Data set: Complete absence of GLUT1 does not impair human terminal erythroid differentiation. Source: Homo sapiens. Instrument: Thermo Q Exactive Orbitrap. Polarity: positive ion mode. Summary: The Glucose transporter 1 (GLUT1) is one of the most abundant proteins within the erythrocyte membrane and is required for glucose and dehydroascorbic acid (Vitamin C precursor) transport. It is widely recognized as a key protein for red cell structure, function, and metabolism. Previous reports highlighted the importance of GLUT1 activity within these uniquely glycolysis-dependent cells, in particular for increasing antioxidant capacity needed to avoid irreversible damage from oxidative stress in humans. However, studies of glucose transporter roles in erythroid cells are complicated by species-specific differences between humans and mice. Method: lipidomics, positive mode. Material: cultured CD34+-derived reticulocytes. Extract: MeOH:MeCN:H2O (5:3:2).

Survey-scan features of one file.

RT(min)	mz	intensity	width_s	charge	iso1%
3.62	261.1486	3.0e4	80	-	-
3.64	457.1987	6.2e4	94	-	-
3.64	420.3189	4.1e4	97	-	-
3.64	304.3000	2.9e4	38	-	-
3.64	184.1334	2.5e4	14	-	-
3.64	484.3846	2.2e4	7	-	-
3.66	439.1882	3.2e4	91	-	-
3.66	792.5894	2.5e4	9	-	-
3.68	769.6736	7.8e4	14	1	60
3.68	192.0736	5.3e4	106	-	-
3.68	559.4935	5.0e4	75	-	-
3.68	430.2436	3.0e4	84	-	-
3.68	665.4601	2.7e4	18	-	-
3.68	399.2270	2.3e4	29	-	-
3.71	746.6050	3.4e4	14	-	-
3.71	215.1643	3.0e4	75	-	-
3.71	724.5270	2.8e4	10	-	-
3.71	508.2907	2.7e4	14	-	-
3.71	208.1334	2.3e4	11	-	-
3.71	425.3630	2.2e4	14	-	-
3.73	462.2934	4.3e4	81	-	-
3.73	267.1717	3.3e4	97	-	-
3.73	366.9756	3.2e4	30	-	-
3.73	233.1538	3.1e4	72	-	-
3.73	812.6115	2.8e4	16	-	-
3.75	288.2534	3.4e4	86	-	-
3.75	239.2006	2.7e4	33	-	-
3.75	285.2060	2.6e4	20	-	-
3.75	398.1448	2.4e4	31	-	-
3.75	245.1382	2.3e4	13	-	-
3.77	366.3731	5.0e4	111	-	-
3.77	265.2163	2.4e4	33	-	-
3.79	184.1697	8.9e4	95	-	-
3.79	198.1489	5.7e4	97	-	-
3.79	220.1696	4.1e4	94	-	-
3.79	183.1381	3.3e4	82	-	-
3.79	271.1904	3.0e4	82	-	-
3.82	492.4049	9.8e4	88	1	39
3.82	300.9463	6.3e4	77	-	-
3.82	201.1122	4.6e4	85	-	-
3.82	281.1748	3.9e4	87	-	-
3.82	252.1312	2.2e4	12	-	-
3.84	192.1099	1.1e5	82	-	-
3.84	173.0962	9.1e4	81	-	-
3.84	339.3453	9.1e4	89	-	-
3.84	267.1591	7.2e4	80	-	-
3.84	136.1121	5.7e4	85	-	-
3.84	341.3051	5.5e4	97	-	-
3.84	336.2016	5.0e4	82	-	-
3.84	448.9786	5.0e4	78	-	-
3.84	415.2111	4.4e4	85	-	-
3.84	253.1435	4.1e4	98	-	-
3.84	362.2171	4.1e4	84	-	-
3.84	223.0967	4.0e4	94	-	-
3.84	734.3896	3.4e4	67	-	-
3.84	163.1118	3.3e4	89	-	-
3.84	149.0962	3.2e4	80	-	-
3.84	323.1852	3.0e4	81	-	-
3.84	180.1384	3.0e4	63	-	-
3.84	302.1963	3.0e4	67	-	-
3.84	227.1641	3.0e4	90	-	-
3.84	448.2541	2.9e4	69	-	-
3.84	339.2895	2.9e4	33	-	-
3.84	270.1700	2.8e4	44	-	-
3.84	422.2536	2.6e4	13	-	-
3.84	454.2358	2.5e4	22	-	-
3.86	574.3165	9.1e4	77	-	-
3.86	318.1912	5.6e4	82	-	-
3.86	223.1330	4.8e4	90	-	-
3.86	269.1748	4.7e4	95	-	-
3.86	199.0965	4.4e4	80	-	-
3.86	209.1132	3.9e4	29	-	-
3.86	464.9528	3.6e4	52	-	-
3.86	546.9556	3.5e4	71	-	-
3.86	205.1224	3.2e4	64	-	-
3.86	165.1275	2.7e4	20	-	-
3.86	332.2066	2.6e4	26	-	-
3.86	355.2846	2.4e4	26	-	-
3.86	139.0390	2.4e4	18	-	-
3.86	364.1965	2.3e4	9	-	-
3.88	183.1017	1.0e5	94	-	-
3.88	170.1733	8.9e4	88	-	-
3.88	181.1223	6.8e4	103	-	-
3.88	433.3312	4.4e4	98	-	-
3.88	530.9817	3.8e4	81	-	-
3.88	267.1955	3.1e4	70	-	-
3.88	414.1853	2.9e4	35	-	-
3.88	254.1387	2.4e4	10	-	-
3.90	284.1858	4.3e4	84	-	-
3.90	157.0860	3.7e4	86	-	-
3.90	467.2433	3.4e4	57	-	-
3.90	390.2122	3.3e4	77	-	-
3.90	179.1431	3.2e4	80	-	-
3.90	410.3259	3.2e4	61	-	-
3.90	140.1070	2.4e4	14	-	-
3.92	170.1540	1.2e5	90	-	-
3.92	179.1067	7.0e4	109	-	-
3.92	171.1016	6.7e4	104	-	-
3.92	437.2378	6.7e4	77	-	-
3.92	177.1275	4.7e4	93	-	-
3.92	376.2317	4.6e4	53	-	-
3.92	538.3169	4.0e4	76	-	-
3.92	219.1383	3.8e4	91	-	-
3.92	161.1325	3.1e4	61	-	-
3.92	404.2279	2.8e4	16	-	-
3.92	316.1756	2.7e4	29	-	-
3.92	283.1903	2.6e4	51	-	-
3.92	173.0811	2.2e4	8	-	-
3.95	419.2261	8.3e4	80	-	-
3.95	490.3166	5.3e4	85	-	-
3.95	185.1173	5.1e4	91	-	-
3.95	196.1333	4.8e4	97	-	-
3.95	242.1387	3.4e4	80	-	-
3.95	177.0911	3.2e4	84	-	-
3.95	394.2434	3.0e4	10	-	-
3.95	263.1640	2.6e4	14	-	-
3.95	721.4132	2.5e4	33	-	-
3.95	358.2206	2.5e4	8	-	-
3.97	438.2754	7.4e4	77	-	-
3.97	136.0838	4.6e4	80	-	-
3.97	413.2319	4.4e4	91	-	-
3.97	253.1799	4.2e4	101	-	-
3.97	661.3576	3.8e4	78	-	-
3.97	307.1904	3.3e4	64	-	-
3.97	332.1703	3.3e4	70	-	-
3.97	299.1495	3.0e4	74	-	-
3.97	762.4575	2.8e4	24	-	-
3.97	234.1490	2.2e4	14	-	-
3.99	299.1642	9.3e4	82	-	-
3.99	480.3226	5.2e4	81	-	-
3.99	149.0598	4.8e4	97	-	-
3.99	221.1173	4.6e4	98	-	-
3.99	348.2016	4.5e4	78	-	-
3.99	225.1849	2.8e4	17	-	-
3.99	172.0968	2.7e4	47	-	-
3.99	293.2110	2.7e4	71	-	-
3.99	234.1336	2.7e4	39	-	-
3.99	151.0966	2.5e4	42	-	-
3.99	207.1016	2.3e4	8	-	-
4.01	284.9724	1.5e5	77	-	-
4.01	341.1749	9.5e4	84	1	25
4.01	575.3198	4.0e4	82	-	-
4.01	136.9402	3.9e4	68	-	-
4.01	218.9433	3.2e4	38	-	-
4.01	253.2163	3.1e4	95	-	-
4.01	241.2220	2.6e4	25	-	-
4.01	320.1705	2.4e4	9	-	-
4.01	316.2120	2.4e4	14	-	-
4.01	321.2060	2.4e4	14	-	-
4.01	394.1954	2.3e4	18	-	-
4.03	431.2428	1.7e5	82	1	22
4.03	268.9984	1.6e5	76	-	-
4.03	478.2807	9.0e4	77	-	-
4.03	486.2759	7.4e4	77	-	-
4.03	394.1798	6.7e4	78	-	-
4.03	430.2590	6.6e4	95	-	-
4.03	482.4054	4.2e4	98	-	-
4.03	493.2586	3.9e4	82	-	-
4.03	309.2061	3.2e4	72	-	-
4.03	502.2355	3.0e4	70	-	-
4.03	226.1802	3.0e4	86	-	-
4.03	464.3733	2.9e4	63	-	-
4.03	376.1868	2.9e4	63	-	-
4.03	357.1910	2.7e4	56	-	-
4.03	263.2370	2.5e4	38	-	-
4.03	231.1591	2.5e4	68	-	-
4.03	502.3736	2.4e4	31	-	-
4.03	546.3997	2.2e4	25	-	-
4.06	239.2249	8.6e4	64	-	-
4.06	660.3529	8.1e4	81	-	-
4.06	229.1436	5.8e4	91	-	-
4.06	202.9693	5.7e4	73	-	-
4.06	643.3461	3.9e4	76	-	-
4.06	269.1384	3.7e4	93	-	-
4.06	290.2690	3.2e4	102	-	-
4.06	243.1592	3.2e4	74	-	-
4.06	433.0048	3.2e4	43	-	-
4.06	235.1329	3.0e4	77	-	-
4.06	219.1744	3.0e4	74	-	-
4.06	153.0547	2.7e4	31	-	-
4.06	244.1543	2.6e4	25	-	-
4.08	215.1280	5.7e4	85	-	-
4.08	295.1905	3.8e4	86	-	-
4.08	227.0833	3.8e4	69	-	-
4.08	277.1799	3.1e4	69	-	-
4.08	260.1486	2.9e4	30	-	-
4.08	346.1860	2.7e4	25	-	-
4.08	194.1541	2.6e4	18	-	-
4.08	178.1227	2.3e4	21	-	-
4.10	161.0961	8.8e4	89	-	-
4.10	243.1232	3.6e4	69	-	-
4.10	277.2163	2.1e4	12	-	-
4.12	527.3197	1.1e5	81	1	27
4.12	183.0783	7.0e4	108	-	-
4.12	325.2010	4.9e4	84	-	-
4.12	702.3997	4.6e4	77	-	-
4.12	198.1853	4.5e4	94	-	-
4.12	170.1651	4.2e4	107	-	-
4.12	207.1381	3.9e4	88	-	-
4.12	271.1540	3.9e4	77	-	-
4.12	239.1642	3.7e4	90	-	-
4.12	225.1126	3.4e4	76	-	-
4.12	272.1494	3.3e4	60	-	-
4.12	401.2319	3.3e4	74	-	-
4.12	313.1643	3.2e4	77	-	-
4.12	295.1540	3.2e4	78	-	-
4.12	255.1227	3.1e4	86	-	-
4.12	278.1598	3.1e4	72	-	-
4.12	193.0861	3.0e4	52	-	-
4.12	226.1438	2.9e4	59	-	-
4.12	175.1482	2.9e4	12	-	-
4.12	182.1177	2.8e4	20	-	-
4.12	254.1751	2.6e4	48	-	-
4.12	313.2374	2.5e4	27	-	-
4.12	479.2850	2.5e4	20	-	-
4.12	211.1692	2.3e4	18	-	-
4.12	228.1233	2.1e4	7	-	-
4.14	461.2896	1.5e5	86	-	-
4.14	412.1882	8.4e4	73	-	-
4.14	131.1625	6.0e4	89	-	-
4.14	155.1067	5.6e4	99	-	-
4.14	720.4101	5.1e4	78	-	-
4.14	248.0348	4.3e4	76	-	-
4.14	159.1169	3.3e4	84	-	-
4.14	387.1805	3.2e4	72	-	-
4.14	299.1853	2.9e4	67	-	-
4.14	132.1435	2.9e4	48	-	-
4.14	309.1696	2.7e4	41	-	-
4.14	249.1487	2.7e4	72	-	-
4.14	273.1332	2.3e4	18	-	-
4.16	139.0754	7.2e4	90	-	-
4.16	141.0910	6.1e4	89	-	-
4.16	193.1224	6.1e4	91	-	-
4.16	205.0037	4.7e4	76	-	-
4.16	341.1961	4.2e4	89	-	-
4.19	153.0910	7.4e4	106	-	-
4.19	357.2788	6.9e4	80	-	-
4.19	197.1174	5.2e4	85	-	-
4.19	139.1118	4.7e4	93	-	-
4.19	526.2810	3.9e4	77	-	-
4.19	441.1885	2.6e4	16	-	-
4.19	149.1325	2.5e4	8	-	-
4.19	320.1705	2.5e4	14	-	-
4.21	334.1860	7.9e4	89	-	-
4.21	208.1181	6.8e4	80	-	-
4.21	245.1382	2.6e4	48	-	-
4.21	198.1126	2.5e4	35	-	-
4.21	175.9853	2.4e4	7	-	-
4.23	186.9929	3.3e4	38	-	-
4.23	195.1857	3.0e4	82	-	-
4.23	147.1168	2.6e4	18	-	-
4.25	313.1434	1.1e5	111	-	-
4.25	227.1278	7.2e4	106	-	-
4.25	299.2582	3.7e4	99	-	-
4.25	399.2492	2.7e4	10	-	-
4.27	221.1537	3.1e4	84	-	-
4.27	216.1232	2.8e4	57	-	-
4.27	383.2214	2.6e4	38	-	-
4.27	364.1967	2.5e4	21	-	-
4.29	171.0652	3.4e4	78	-	-
4.29	159.0418	2.8e4	29	-	-
4.29	237.0407	2.8e4	59	-	-
4.29	213.1850	2.4e4	30	-	-
4.29	277.2849	2.4e4	22	-	-
4.32	265.1434	7.1e4	108	-	-
4.32	241.1435	4.2e4	90	-	-
4.32	257.1681	3.2e4	98	-	-
4.32	230.1394	3.1e4	82	-	-
4.32	210.1129	2.7e4	21	-	-
4.34	505.1986	4.6e4	91	-	-
4.34	151.1118	3.8e4	90	-	-
4.34	306.1548	3.5e4	72	-	-
4.34	374.2173	3.3e4	73	-	-
4.34	339.2896	3.0e4	34	-	-
4.34	151.0754	3.0e4	82	-	-
4.34	265.2163	2.6e4	18	-	-
4.34	176.9831	2.6e4	16	-	-
4.34	219.0077	2.4e4	13	-	-
4.36	479.2843	2.5e4	8	-	-
4.38	274.1649	4.6e4	93	-	-
4.38	187.0966	3.5e4	89	-	-
4.38	267.2318	2.9e4	14	-	-
4.38	332.2067	2.6e4	17	-	-
4.38	283.1751	2.5e4	7	-	-
4.40	182.1905	4.1e4	101	-	-
4.40	339.1803	3.0e4	72	-	-
4.40	218.9433	2.7e4	17	-	-
4.40	241.1071	2.6e4	52	-	-
4.40	366.9757	2.4e4	18	-	-
4.42	276.1443	3.7e4	84	-	-
4.42	189.0910	2.8e4	60	-	-
4.42	165.1275	2.8e4	43	-	-
4.42	422.2538	2.6e4	18	-	-
4.45	506.0822	2.4e4	26	-	-
4.47	424.3633	2.5e4	21	-	-
4.47	254.1751	2.5e4	23	-	-
4.49	213.1122	4.5e4	81	-	-
4.49	304.1755	4.3e4	77	-	-
4.49	292.1754	3.0e4	72	-	-
4.53	251.0469	3.8e4	93	-	-
4.53	245.0564	3.0e4	52	-	-
4.56	237.1486	4.0e4	95	-	-
4.56	505.0830	3.4e4	56	-	-
4.56	372.3200	3.3e4	27	-	-
4.56	404.2280	2.8e4	29	-	-
4.56	153.0547	2.7e4	14	-	-
4.56	570.4565	2.5e4	16	-	-
4.56	133.1013	2.4e4	16	-	-
4.56	300.1808	2.2e4	13	-	-
4.58	202.0925	7.9e4	53	-	-
4.58	195.1381	6.8e4	98	-	-
4.58	255.1592	4.3e4	98	-	-
4.58	420.2639	3.8e4	81	-	-
4.58	142.1421	3.7e4	85	-	-
4.58	167.0704	3.0e4	77	-	-
4.58	301.1649	3.0e4	76	-	-
4.58	155.0703	3.0e4	69	-	-
4.58	229.1072	2.9e4	63	-	-
4.58	528.3220	2.3e4	9	-	-
4.58	329.0051	2.1e4	10	-	-
4.60	251.1279	1.6e5	98	1	16
4.60	204.0198	1.4e5	76	-	-
4.60	228.0197	1.2e5	74	-	-
4.60	290.1598	1.1e5	81	-	-
4.60	211.1329	6.8e4	103	-	-
4.60	163.0754	6.6e4	103	-	-
4.60	274.2740	6.2e4	88	-	-
4.60	231.0684	5.6e4	61	-	-
4.60	239.1277	5.3e4	103	-	-
4.60	248.0506	5.0e4	72	-	-
4.60	235.1693	4.2e4	102	-	-
4.60	257.1387	3.8e4	82	-	-
4.60	392.2281	3.8e4	80	-	-
4.60	214.1438	3.7e4	85	-	-
4.60	281.2475	3.3e4	93	-	-
4.60	433.0048	3.3e4	30	-	-
4.60	332.2068	2.9e4	14	-	-
4.60	234.1337	2.7e4	16	-	-
4.60	320.1704	2.6e4	16	-	-
4.60	139.0390	2.6e4	35	-	-
4.60	213.1596	2.5e4	29	-	-
4.60	287.1489	2.4e4	21	-	-
4.60	182.1177	2.3e4	8	-	-
4.62	363.2529	3.9e4	97	-	-
4.62	211.0965	3.1e4	63	-	-
4.62	309.1696	3.0e4	22	-	-
4.62	316.2120	2.5e4	16	-	-
4.62	346.1861	2.5e4	26	-	-
4.62	225.1850	2.4e4	35	-	-
4.62	192.1383	2.2e4	13	-	-
4.64	225.1962	8.8e4	113	-	-
4.64	200.1282	3.4e4	88	-	-
4.64	468.2649	3.4e4	74	-	-
4.64	281.1383	3.0e4	59	-	-
4.64	163.1481	3.0e4	89	-	-
4.64	464.9526	2.9e4	33	-	-
4.64	311.2217	2.5e4	10	-	-
4.66	271.0506	1.7e5	65	-	-
4.66	169.0860	1.3e5	97	-	-
4.66	193.0065	1.3e5	65	-	-
4.66	212.0374	1.0e5	63	-	-
4.66	137.0961	8.4e4	90	-	-
4.66	642.3424	8.3e4	82	-	-
4.66	288.0660	8.1e4	65	-	-
4.66	360.2085	7.9e4	87	-	-
4.66	210.0842	6.1e4	103	-	-
4.66	190.1075	5.9e4	78	-	-
4.66	262.1500	5.5e4	47	-	-
4.66	230.0240	5.1e4	70	-	-
4.66	165.0911	5.0e4	88	-	-
4.66	175.1118	4.3e4	89	-	-
4.66	181.1700	4.2e4	101	-	-
4.66	181.0860	4.2e4	89	-	-
4.66	218.0100	3.9e4	98	-	-
4.66	450.2486	3.8e4	74	-	-
4.66	285.1697	3.6e4	84	-	-
4.66	257.2111	3.4e4	87	-	-
4.66	519.3436	2.8e4	8	-	-
4.66	327.1803	2.8e4	60	-	-
4.66	210.1488	2.7e4	74	-	-
4.66	283.1904	2.7e4	22	-	-
4.66	355.2846	2.5e4	26	-	-
4.66	198.1126	2.4e4	18	-	-
4.66	211.1693	2.3e4	14	-	-
4.66	504.0849	2.3e4	14	-	-
4.66	288.1807	2.2e4	10	-	-
4.66	164.1071	2.2e4	13	-	-
4.69	135.0837	5.5e4	94	-	-
4.69	195.1018	4.7e4	93	-	-
4.69	156.1384	4.1e4	98	-	-
4.69	297.1697	4.0e4	91	-	-
4.69	315.1804	3.2e4	61	-	-
4.69	250.1438	2.7e4	68	-	-
4.69	215.1643	2.7e4	7	-	-
4.71	283.1540	4.7e4	95	-	-
4.71	277.1434	3.9e4	95	-	-
4.71	418.2464	3.2e4	47	-	-
4.71	316.1756	3.0e4	34	-	-
4.71	265.2163	2.6e4	14	-	-
4.73	678.3634	6.0e4	89	1	49
